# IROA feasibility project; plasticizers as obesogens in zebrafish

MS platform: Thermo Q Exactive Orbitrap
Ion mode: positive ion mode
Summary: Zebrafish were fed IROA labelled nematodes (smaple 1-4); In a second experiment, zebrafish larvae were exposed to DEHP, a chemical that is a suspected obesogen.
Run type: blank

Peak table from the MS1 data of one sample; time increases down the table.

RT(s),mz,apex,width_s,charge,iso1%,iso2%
792,423.330,1.6e4,3,-,-,-
793,253.179,5.8e4,3,1,19,-
793,440.358,9.0e4,4,1,26,-
793,445.312,1.8e4,3,-,-,-
793,270.211,3.0e4,6,-,-,-
794,199.169,1.0e5,4,1,14,-
794,247.226,1.1e5,5,1,16,-
794,79.018,1.1e5,3,-,-,-
794,89.506,6.0e4,2,-,-,-
794,264.253,4.3e4,5,1,18,-
794,323.160,3.4e4,3,-,-,-
794,200.101,2.9e4,2,-,-,-
795,107.049,8.6e4,2,-,-,-
795,205.122,7.7e4,2,1,16,-
795,149.059,7.6e4,2,-,-,-
795,358.169,1.9e4,3,-,-,-
795,167.070,1.6e4,3,-,-,-
795,401.288,4.5e4,3,1,22,-
795,714.537,3.3e4,5,1,46,-
796,396.332,1.3e5,3,1,22,-
796,115.075,3.6e4,3,-,-,-
796,111.055,1.9e4,9,-,-,-
796,379.303,3.3e4,3,-,-,-
796,193.122,3.2e4,3,-,-,-
796,230.247,1.9e4,7,-,-,-
797,315.252,3.1e4,3,-,-,-
797,297.241,3.2e4,3,1,24,-
797,84.058,2.7e4,8,-,-,-
797,73.532,2.2e4,19,-,-,-
797,89.507,5.5e4,5,-,-,-
797,129.055,3.1e4,2,-,-,-
798,259.189,6.5e4,3,1,14,-
798,147.065,2.9e4,3,-,-,-
798,101.060,2.7e4,8,-,-,-
799,322.271,3.0e4,3,-,-,-
799,315.196,3.8e4,3,-,-,-
799,255.231,4.2e4,3,-,-,-
799,267.172,3.3e4,2,-,-,-
799,335.279,8.4e4,4,1,18,-
799,357.261,6.7e4,4,1,20,-
800,79.018,1.1e5,8,-,-,-
800,102.028,1.7e4,2,-,-,-
800,156.600,2.4e4,23,-,-,-
800,83.040,1.7e4,37,-,-,-
800,484.382,1.6e4,3,-,-,-
801,129.070,4.7e4,3,-,-,-
801,221.117,1.1e5,3,1,15,-
801,89.507,5.6e4,3,-,-,-
801,163.075,3.4e4,3,-,-,-
801,193.122,3.1e4,3,-,-,-
801,143.143,1.6e4,6,-,-,-
802,383.165,8.8e4,3,1,20,-
802,378.213,2.8e4,3,1,23,-
802,270.314,2.0e4,19,-,-,-
802,313.233,1.2e5,4,1,20,-
802,291.252,1.1e5,4,1,21,-
803,322.271,3.4e4,3,-,-,-
803,282.279,3.1e4,3,-,-,-
803,309.283,2.5e4,4,-,-,-
803,101.060,1.9e4,3,-,-,-
803,289.154,4.5e4,3,-,-,-
804,123.080,2.6e4,4,-,-,-
804,281.173,2.0e4,3,-,-,-
804,440.357,3.4e4,3,1,35,-
804,118.065,1.7e4,3,-,-,-
804,178.568,7.6e4,3,2,27,-
804,121.028,2.9e4,3,-,-,-
804,84.058,2.8e4,3,-,-,-
805,149.059,6.5e4,3,-,-,-
805,151.112,1.6e4,4,-,-,-
805,89.507,5.6e4,5,-,-,-
806,84.058,2.3e4,1,-,-,-
806,79.018,9.1e4,1,-,-,-
806,102.028,1.6e4,7,-,-,-
807,200.201,9.7e4,3,1,16,-
807,401.288,3.9e4,2,1,22,-
807,379.303,2.7e4,3,-,-,-
807,141.127,1.6e4,37,-,-,-
808,396.332,1.1e5,3,1,24,-
808,79.018,8.5e4,3,-,-,-
808,378.213,4.1e4,3,1,18,-
808,127.111,3.3e4,4,-,-,-
808,282.279,2.8e4,3,-,-,-
808,215.163,2.4e4,3,-,-,-
808,383.166,1.8e4,3,-,-,-
808,70.013,9.2e4,23,-,-,-
808,322.271,3.2e4,2,-,-,-
809,247.226,8.3e4,5,1,19,-
809,264.253,3.3e4,5,-,-,-
809,182.190,4.4e4,3,-,-,-
809,85.101,3.7e4,3,-,-,-
809,141.163,1.6e4,3,-,-,-
809,107.070,3.1e4,4,-,-,-
810,79.018,7.8e4,3,-,-,-
810,89.507,5.2e4,4,-,-,-
810,255.231,2.0e4,3,-,-,-
811,82.022,3.1e4,3,-,-,-
811,394.327,2.8e4,3,1,22,-
811,185.153,1.1e5,3,1,12,-
811,167.142,4.6e4,3,-,-,-
